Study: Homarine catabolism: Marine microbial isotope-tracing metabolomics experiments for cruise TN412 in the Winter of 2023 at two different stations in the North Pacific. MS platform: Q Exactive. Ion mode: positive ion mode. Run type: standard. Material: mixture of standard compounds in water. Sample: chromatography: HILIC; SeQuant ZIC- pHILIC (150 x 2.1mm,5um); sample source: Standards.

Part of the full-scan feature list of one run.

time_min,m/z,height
15.41,95.050,1.5e5
15.43,85.077,3.0e4
15.44,94.546,1.2e5
15.44,77.039,4.9e4
15.47,83.537,6.8e4
15.47,497.919,2.8e4
15.49,113.110,6.6e4
15.49,143.107,2.6e4
15.49,324.077,2.6e4
15.51,91.055,1.0e5
15.51,279.159,4.0e4
15.51,254.999,3.2e4
15.51,91.051,2.6e4
15.52,166.098,2.8e4
15.52,243.017,2.6e4
15.55,95.050,1.4e5
15.55,60.058,5.2e4
15.55,392.288,3.5e4
15.57,83.018,5.0e4
15.58,140.004,2.7e5
15.58,195.025,2.8e4
15.58,114.559,2.7e4
15.60,113.110,6.8e4
15.61,150.027,2.7e4
15.63,99.532,6.8e4
15.63,116.953,2.7e4
15.64,60.058,4.9e4
15.66,95.050,1.5e5
15.66,116.017,7.5e4
15.66,181.122,2.6e4
15.69,159.008,2.8e4
15.72,120.033,3.1e4
15.72,99.041,2.8e4
15.74,110.097,3.2e4
15.75,98.985,3.9e4
15.77,88.076,2.5e5
15.80,102.034,8.5e4
15.80,94.547,8.0e4
15.80,167.107,3.4e4
15.81,95.050,1.5e5
15.81,437.997,3.3e4
15.81,112.051,3.0e4
15.83,216.095,6.6e4
15.83,83.018,4.3e4
15.83,98.978,3.6e4
15.83,101.028,3.5e4
15.85,77.039,5.7e4
15.85,500.949,2.6e4
15.86,94.546,1.4e5
15.86,140.997,7.2e4
15.88,116.989,6.2e4
15.91,273.003,3.2e4
15.91,127.112,3.1e4
15.92,77.039,5.3e4
15.94,102.022,2.5e5
15.94,95.050,1.6e5
15.95,282.030,3.6e4
16.00,60.058,5.1e4
16.00,145.028,2.6e4
16.02,105.074,2.6e4
16.03,83.039,3.5e4
16.06,502.915,2.6e4
16.08,91.030,3.1e4
16.09,86.097,7.3e4
16.12,102.022,2.2e5
16.14,95.050,1.7e5
16.14,130.159,2.7e4
16.17,113.110,6.5e4
16.19,101.028,3.7e4
16.19,415.982,2.8e4
16.19,221.024,2.8e4
16.19,497.919,2.7e4
16.20,336.326,2.8e4
16.22,83.018,5.2e4
16.22,215.089,4.8e4
16.25,105.045,3.2e4
16.25,142.086,2.8e4
16.28,113.109,6.1e4
16.34,102.022,2.3e5
16.34,113.109,5.5e4
16.34,163.075,3.2e4
16.34,257.267,3.1e4
16.34,140.107,2.7e4
16.36,136.022,8.8e4
16.36,313.144,3.3e4
16.36,164.136,2.8e4
16.37,77.039,6.4e4
16.37,101.028,3.6e4
16.37,124.051,3.0e4
16.37,208.967,3.0e4
16.39,114.559,2.9e4
16.39,368.958,2.6e4
16.40,396.970,4.1e4
16.42,116.002,1.8e5
16.42,74.061,1.1e5
16.43,102.022,2.2e5
16.45,112.051,3.7e4
16.45,226.180,3.0e4
16.45,118.986,2.8e4
16.48,98.995,6.6e4
